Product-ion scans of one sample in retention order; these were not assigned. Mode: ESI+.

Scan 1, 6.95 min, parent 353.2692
big peaks [>30%]: 353.269
mid-size peaks [5-30%]: 99.063 117.076 151.093 167.146 184.077 204.886 214.099 227.024 233.079 236.236 262.902 268.303 276.217 291.146 331.317 337.200 351.096

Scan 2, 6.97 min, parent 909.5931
big peaks [>30%]: 909.595
mid-size peaks [5-30%]: 87.047 98.105 235.097 865.576 873.505 905.629 907.643
small peaks [<5%]: 130.087 139.074 145.103 235.944 236.088 243.022 265.047 353.213 418.229 465.921 519.246 606.526 764.294 863.555

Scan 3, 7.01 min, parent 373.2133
big peaks [>30%]: 373.213
mid-size peaks [5-30%]: 85.029 93.072 120.092 133.064 135.050 142.950 146.082 216.128 283.262 295.126 308.302 350.753 359.177
small peaks [<5%]: 371.315

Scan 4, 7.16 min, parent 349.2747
big peaks [>30%]: 349.272
mid-size peaks [5-30%]: 84.081 127.075 150.060 163.078 179.150 216.041 247.121 295.176 332.121 347.236
small peaks [<5%]: 159.122 177.045 177.089 223.094 303.049

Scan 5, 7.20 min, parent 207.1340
big peaks [>30%]: 124.090 165.113
mid-size peaks [5-30%]: 82.977 107.058 125.069 148.091 150.063 162.007 166.097 167.027 190.097 190.121 190.172 191.092 198.121

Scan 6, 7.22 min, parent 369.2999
big peaks [>30%]: 369.301
mid-size peaks [5-30%]: 207.135 223.108 266.291 350.204 367.259 367.291
small peaks [<5%]: 103.088 124.083 126.029 139.124 146.032 171.120 184.069 207.068 219.085 241.148 244.191 284.149 325.326 367.147 367.207

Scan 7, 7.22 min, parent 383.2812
big peaks [>30%]: 383.279
mid-size peaks [5-30%]: 84.081 109.101 123.056 129.010 155.109 178.921 221.190 233.152 251.128 252.099 255.118 295.157 348.185 381.144 381.200 381.292
small peaks [<5%]: 207.103 381.237

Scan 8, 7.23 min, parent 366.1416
big peaks [>30%]: 337.206 366.146
mid-size peaks [5-30%]: 97.104 115.969 146.989 151.094 185.174 189.045 197.060 271.119 283.116 305.220 319.186 324.290 325.215 339.214

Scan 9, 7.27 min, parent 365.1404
big peaks [>30%]: 365.143
mid-size peaks [5-30%]: 91.979 97.105 109.101 158.968 168.985 180.993 181.059 200.066 243.099 257.111 289.128 329.291 339.219 347.302 348.302 349.314
small peaks [<5%]: 111.128 187.149 265.113 306.139 363.199

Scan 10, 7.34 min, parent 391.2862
big peaks [>30%]: 391.285
mid-size peaks [5-30%]: 89.058 104.068 113.129 127.111 133.101 173.094 181.016 209.104 270.171 333.114 334.114 345.219 355.218 372.167 389.248 389.773
small peaks [<5%]: 246.111 347.157 352.240 374.230 389.102

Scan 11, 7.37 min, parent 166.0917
big peaks [>30%]: 124.088
mid-size peaks [5-30%]: 81.043 84.048 95.084 107.059 120.086 125.070 126.079 148.088
small peaks [<5%]: 122.061 136.100 149.139

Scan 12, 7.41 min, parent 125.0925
big peaks [>30%]: 75.937 83.062 84.046 107.061

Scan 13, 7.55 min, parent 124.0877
big peaks [>30%]: 124.088
small peaks [<5%]: 116.970

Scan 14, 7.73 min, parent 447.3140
big peaks [>30%]: 447.315
mid-size peaks [5-30%]: 90.978 109.103 139.079 184.874 311.257 333.101 341.198 389.185 428.322 436.775 444.411 445.181 445.242 445.296 445.322
small peaks [<5%]: 123.084 197.083 283.197 302.816 321.129 410.230

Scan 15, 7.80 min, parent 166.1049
big peaks [>30%]: 124.087
mid-size peaks [5-30%]: 125.079 148.089
small peaks [<5%]: 81.043 123.080 147.075 149.082 150.989

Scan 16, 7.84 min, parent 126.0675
big peaks [>30%]: 115.963 124.089
mid-size peaks [5-30%]: 97.029 109.065 110.064

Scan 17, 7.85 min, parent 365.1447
big peaks [>30%]: 365.141
mid-size peaks [5-30%]: 87.042 90.977 243.118 313.226 316.181 363.195 363.299
small peaks [<5%]: 101.060 108.985 153.021 179.092 198.870 203.144 226.935 265.114 293.139 300.967 305.155 323.179 324.177 363.242

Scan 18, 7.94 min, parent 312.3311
big peaks [>30%]: 149.062 312.334
mid-size peaks [5-30%]: 81.068 85.066 88.072 176.999 195.974 199.126 201.814 253.171 270.259 270.280 295.160
small peaks [<5%]: 159.038 171.971 181.080

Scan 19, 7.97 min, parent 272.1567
big peaks [>30%]: 230.142 270.282
mid-size peaks [5-30%]: 125.113 135.007 141.092 146.100 149.089 157.127 213.101 225.101 239.124 254.203 256.263 270.162 270.237 270.318
small peaks [<5%]: 252.270

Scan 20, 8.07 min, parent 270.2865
big peaks [>30%]: 83.087 90.979 135.994 144.141 150.070 157.166 188.118 203.051 211.044 211.093 214.113 225.035 229.118 230.141 231.122 253.145
mid-size peaks [5-30%]: 114.137 124.086 186.187 213.112 215.128

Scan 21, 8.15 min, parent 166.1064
big peaks [>30%]: 124.089
mid-size peaks [5-30%]: 84.044 84.072 107.066 125.086 148.087
small peaks [<5%]: 83.060 85.037 97.066 108.043 126.070

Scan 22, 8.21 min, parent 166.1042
big peaks [>30%]: 124.089
mid-size peaks [5-30%]: 84.045 125.087
small peaks [<5%]: 81.041 107.064 126.079 126.103 137.110 148.086

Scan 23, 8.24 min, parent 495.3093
big peaks [>30%]: 495.306
mid-size peaks [5-30%]: 493.230
small peaks [<5%]: 104.110 106.051 125.002 131.088 149.028 151.147 157.084 169.087 184.073 204.136 242.855 252.879 309.833 320.877 331.814 353.298 354.306 424.836 433.216 492.095

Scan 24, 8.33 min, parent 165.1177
big peaks [>30%]: 107.062 124.090 165.114
mid-size peaks [5-30%]: 83.062 84.047 123.082 125.073 125.095 137.104 148.087
small peaks [<5%]: 109.067

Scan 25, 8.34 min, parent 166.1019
big peaks [>30%]: 124.089 166.100
mid-size peaks [5-30%]: 125.073 148.089 149.090
small peaks [<5%]: 81.046 121.067 125.090 125.109 147.074

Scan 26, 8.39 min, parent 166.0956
big peaks [>30%]: 124.089
mid-size peaks [5-30%]: 125.073 148.089
small peaks [<5%]: 83.066 84.051 107.063 123.082 123.097 124.020 126.086 146.991 149.036 150.074

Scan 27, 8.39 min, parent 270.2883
big peaks [>30%]: 123.083 172.089 187.170 230.144 253.133
mid-size peaks [5-30%]: 147.096 149.069 171.081 187.121 203.027 206.923 207.143 213.111 227.135 231.118 231.154 241.963 244.091

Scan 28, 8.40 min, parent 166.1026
big peaks [>30%]: 124.089 166.100
mid-size peaks [5-30%]: 148.091
small peaks [<5%]: 80.047 81.043 84.020 107.039 107.062 121.973 123.099 125.056 125.091 150.070 164.122

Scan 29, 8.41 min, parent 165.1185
big peaks [>30%]: 124.088 165.116
mid-size peaks [5-30%]: 81.045 82.068 84.047 107.060 125.060 125.085 148.090
small peaks [<5%]: 85.043 122.904 124.041

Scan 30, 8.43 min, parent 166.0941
big peaks [>30%]: 124.088
mid-size peaks [5-30%]: 125.070 148.096
small peaks [<5%]: 80.047 80.947 81.043 83.061 84.038 107.069 108.943 123.094 149.076 150.066

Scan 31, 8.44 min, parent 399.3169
big peaks [>30%]: 399.315
mid-size peaks [5-30%]: 99.047 179.065 181.081 184.893 189.112 190.178 193.113 195.068 204.911 223.093 224.883 234.998 253.110 253.149 265.133 284.810 301.171 312.308 343.119 397.229 397.298

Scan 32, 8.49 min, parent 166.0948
big peaks [>30%]: 124.087 166.098
mid-size peaks [5-30%]: 125.072 125.094 148.091
small peaks [<5%]: 83.058 84.044 86.045 97.074 117.128 149.079 150.067 151.015

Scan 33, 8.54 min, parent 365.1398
big peaks [>30%]: 365.136
mid-size peaks [5-30%]: 90.976 149.022 155.013 158.972 159.964 187.023 205.047 209.896 226.955 227.959 252.882 273.148 278.131 299.049 306.856 319.933 347.187 349.238 363.335
small peaks [<5%]: 168.034 231.066

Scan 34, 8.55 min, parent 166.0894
big peaks [>30%]: 124.087
mid-size peaks [5-30%]: 83.060 84.044 125.075 148.088 151.014
small peaks [<5%]: 85.041 107.055 126.075 139.083 149.085 149.115 150.074

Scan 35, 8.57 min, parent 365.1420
big peaks [>30%]: 365.137
mid-size peaks [5-30%]: 90.977 158.966 182.897 184.886 247.169
small peaks [<5%]: 106.964 226.937 253.931 267.123 279.116 285.025 296.913 305.143 345.326 347.313 348.131 363.174

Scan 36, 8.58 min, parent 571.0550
big peaks [>30%]: 571.049
mid-size peaks [5-30%]: 87.049 137.109 162.991 164.011 184.893 191.011 220.949 226.941 231.155 248.858 343.156 343.217 346.788 388.849 403.200 429.273 432.978 477.420 480.784 568.566 569.407

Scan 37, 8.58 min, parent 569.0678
big peaks [>30%]: 87.043 143.089 160.090 220.005 227.200 230.133 282.280 302.213 311.297 325.220 330.330 331.730 362.925 365.190 380.251 401.135 427.310 475.768 487.319 512.508 553.443 567.328

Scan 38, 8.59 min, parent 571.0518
big peaks [>30%]: 571.053
mid-size peaks [5-30%]: 117.088 135.003 184.887 215.140 244.162 247.827 273.195 568.558
small peaks [<5%]: 82.030 101.069 156.999 228.800 233.170 243.802 282.201 296.057 313.211 342.771 401.315 434.200 457.839

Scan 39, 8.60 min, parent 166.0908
big peaks [>30%]: 124.087
mid-size peaks [5-30%]: 125.084 148.084 149.090
small peaks [<5%]: 83.062 84.042 85.044 107.060 149.070 150.065

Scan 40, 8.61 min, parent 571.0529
big peaks [>30%]: 571.055
mid-size peaks [5-30%]: 80.948 117.091 175.135 186.124 244.166 244.291 305.878 429.289
small peaks [<5%]: 200.951 233.179 286.851 287.192 298.966 302.222 547.157 554.378 564.093 568.309 568.571 569.080 569.255

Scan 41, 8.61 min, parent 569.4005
big peaks [>30%]: 81.032 117.093 175.133 226.953 447.296 567.354
mid-size peaks [5-30%]: 99.080 158.964 169.034 214.116 247.824 263.210 302.209 311.184 367.150 371.232 379.238 389.251 427.306 525.356 530.551 545.357

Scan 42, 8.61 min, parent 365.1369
big peaks [>30%]: 365.139
mid-size peaks [5-30%]: 90.978 158.955 168.043 194.092 201.119 204.886 219.043 226.146 226.941 267.113 317.216
small peaks [<5%]: 123.031 184.115 184.880 202.899 226.063 295.121 309.169 342.739 363.165

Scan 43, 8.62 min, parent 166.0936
big peaks [>30%]: 124.087
mid-size peaks [5-30%]: 84.044 125.085
small peaks [<5%]: 83.060 107.057 123.089 148.083 149.081

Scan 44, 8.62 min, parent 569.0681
big peaks [>30%]: 81.030 101.080 117.089 186.124 215.146 226.954 233.177 244.168 294.941 313.195 362.925 371.240
mid-size peaks [5-30%]: 176.053 248.181 267.174 272.183 293.693 302.014 363.932 380.260 389.250 554.086

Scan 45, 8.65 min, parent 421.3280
big peaks [>30%]: 421.332
mid-size peaks [5-30%]: 85.102 89.060 115.075 123.040 144.997 149.018 158.962 180.989 195.129 211.093 216.924 226.957 254.055 260.759 333.276 333.889 353.810 359.247 379.303 419.137 419.174

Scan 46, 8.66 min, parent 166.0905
big peaks [>30%]: 124.087
mid-size peaks [5-30%]: 84.045 125.091 148.089 149.067
small peaks [<5%]: 85.038 96.078 107.060 109.078 124.154 135.090 138.092 149.021 150.064

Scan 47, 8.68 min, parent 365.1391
big peaks [>30%]: 365.134
mid-size peaks [5-30%]: 90.977 158.966 184.889 185.886 226.951 363.152 363.183
small peaks [<5%]: 80.943 91.977 145.117 209.095 243.097 252.878 255.118 277.175 317.166 322.949 347.165 351.269 363.243 363.337

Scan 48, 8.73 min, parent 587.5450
big peaks [>30%]: 587.541
mid-size peaks [5-30%]: 117.092 118.098 173.077 177.114 184.887 186.120 195.115 231.095 265.067 321.140 331.167 337.979 371.161 371.246 457.808 468.893 546.960 554.674 583.884 585.387 585.491

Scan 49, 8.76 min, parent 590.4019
big peaks [>30%]: 587.548 588.552 590.398
mid-size peaks [5-30%]: 117.091 158.963 186.119 244.169 320.875 343.169 588.400
small peaks [<5%]: 175.133 184.897 215.122 215.144 243.008 270.970 282.182 300.715 317.862 571.049 587.629 588.822

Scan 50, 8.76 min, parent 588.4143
big peaks [>30%]: 117.091 186.124 190.908 233.175 247.827 252.876 267.177 273.192 291.216 346.780 438.283 583.186
mid-size peaks [5-30%]: 82.038 166.104 190.061 244.174 390.239 426.924 454.073 511.005 522.504 545.372

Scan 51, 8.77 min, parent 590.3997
big peaks [>30%]: 587.551 588.553 590.401
mid-size peaks [5-30%]: 81.030 117.093 175.137 186.125 215.143 233.171 267.180 267.855 588.376 588.424
small peaks [<5%]: 186.096 187.135 244.163 247.822 287.196 310.310 351.227 577.279 587.424

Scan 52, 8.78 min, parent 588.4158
big peaks [>30%]: 81.034 101.096 117.092 175.094 175.135 186.124 215.147 233.171 244.164 273.188 310.312 357.869 371.249 585.867
mid-size peaks [5-30%]: 99.087 370.767 560.348

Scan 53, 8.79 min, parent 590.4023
big peaks [>30%]: 587.550 588.553 590.401
mid-size peaks [5-30%]: 81.031 117.091 175.133 186.122 215.147 233.176 244.168 247.833 273.188
small peaks [<5%]: 184.888 195.970 226.951 291.219 302.211 383.262 583.410 587.645 588.295 588.885

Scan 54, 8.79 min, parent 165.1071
big peaks [>30%]: 124.086 165.109
mid-size peaks [5-30%]: 83.065 125.089 148.087
small peaks [<5%]: 84.056 94.040 107.061 149.074

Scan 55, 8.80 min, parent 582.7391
big peaks [>30%]: 83.084 117.093 184.889 186.124 195.970 302.211
mid-size peaks [5-30%]: 101.096 108.086 140.960 176.134 200.120 235.959 248.174 272.157 273.177 280.284 357.769 361.917 437.288 539.980 553.358 580.406

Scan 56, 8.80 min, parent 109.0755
big peaks [>30%]: 109.075
mid-size peaks [5-30%]: 108.056 108.084 109.098

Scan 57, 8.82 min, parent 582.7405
big peaks [>30%]: 81.032 87.045 117.089 175.133 186.124 195.967 233.171 248.167 252.888 389.255 438.304 561.364 566.554 579.899 580.348 581.224
mid-size peaks [5-30%]: 177.112 182.102 215.142 282.279 299.150 539.314

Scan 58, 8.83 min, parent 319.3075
big peaks [>30%]: 319.308
mid-size peaks [5-30%]: 82.947 122.082 123.093 184.890 190.059 196.092 210.068 252.874 279.146 317.119
small peaks [<5%]: 80.947 133.978 150.918 153.081 185.889 228.190 249.916 253.880 304.252 317.080 317.217

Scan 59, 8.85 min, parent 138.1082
big peaks [>30%]: 79.022 98.070 107.064 121.078

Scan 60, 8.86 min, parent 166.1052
big peaks [>30%]: 124.087
mid-size peaks [5-30%]: 125.077
small peaks [<5%]: 81.042 83.059 84.042 84.082 105.121 107.058 148.090 149.086

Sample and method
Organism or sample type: Homo sapiens
Instrument: impact
Sample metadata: extract: ethanol-water (9:1); method: C18 reverse phase, ESI positive, Maxis Impact HD; time: day 18; material: feces; clinical group: healthy
Project: Malawi Legume Study
